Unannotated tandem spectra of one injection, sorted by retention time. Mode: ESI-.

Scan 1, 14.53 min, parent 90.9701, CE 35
(50.0024;8)  (55.0350;1)  (59.0126;1)  (59.9661;3)  (61.9004;1)
(64.0179;1)  (74.9895;20)  (75.9610;3)  (90.9701;100)

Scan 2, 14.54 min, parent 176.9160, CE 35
(96.9589;100)  (176.9162;5)

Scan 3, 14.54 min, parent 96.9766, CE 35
(79.9561;100)

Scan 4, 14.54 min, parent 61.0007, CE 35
(60.9919;100)

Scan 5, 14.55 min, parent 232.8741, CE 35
(96.9588;37)  (152.9166;100)  (170.9273;10)  (232.8739;48)

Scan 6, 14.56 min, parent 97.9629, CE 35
(80.9555;19)  (80.9602;3)  (81.9519;7)  (97.9628;100)

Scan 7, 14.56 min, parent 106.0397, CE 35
(59.9952;1)  (64.0180;10)  (65.0133;11)  (79.0289;1)  (106.0399;100)

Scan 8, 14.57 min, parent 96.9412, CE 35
(79.9561;100)

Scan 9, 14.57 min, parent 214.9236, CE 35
(61.9637;3)  (65.9570;55)  (66.9648;100)  (87.9105;4)  (92.0492;15)
(93.0332;4)  (93.0527;19)  (127.9352;3)  (128.9852;4)  (138.0386;14)
(139.0417;7)  (142.9961;19)  (143.9997;27)  (144.0080;13)  (147.0933;4)
(147.0998;34)  (149.1155;66)  (158.0074;8)  (159.0108;15)  (159.0174;3)
(171.0193;5)

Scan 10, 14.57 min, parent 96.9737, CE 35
(79.9561;100)

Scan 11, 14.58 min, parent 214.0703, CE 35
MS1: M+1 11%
(63.9611;1)  (64.9690;2)  (65.9570;11)  (66.9648;23)  (92.0493;7)
(93.0333;1)  (93.0525;1)  (93.9756;1)  (136.0227;1)  (138.0385;4)
(142.9963;9)  (146.0964;8)  (148.1121;13)  (150.1188;2)  (158.0073;5)
(214.0701;100)

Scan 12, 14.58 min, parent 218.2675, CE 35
(96.9588;29)  (97.9583;4)  (98.9547;20)  (98.9630;4)  (136.9390;38)
(137.9397;87)  (138.9362;100)  (156.9470;2)

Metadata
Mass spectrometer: Q Exactive
Preparation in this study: Particulate cells on PVDF filters extracted by mechanical and chemical disruption; ZIC-pHILIC column, polarity switching, Q Exactive HF-X Orbitrap, DDA, 60,000 resolution, m/z 60-900.
This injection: run type: pooled QC; method: HILIC negative mode DDA; material: Marine particulate matter; chromatography: HILIC; SeQuant ZIC- pHILIC (150 x 2.1mm,5um)
Dataset: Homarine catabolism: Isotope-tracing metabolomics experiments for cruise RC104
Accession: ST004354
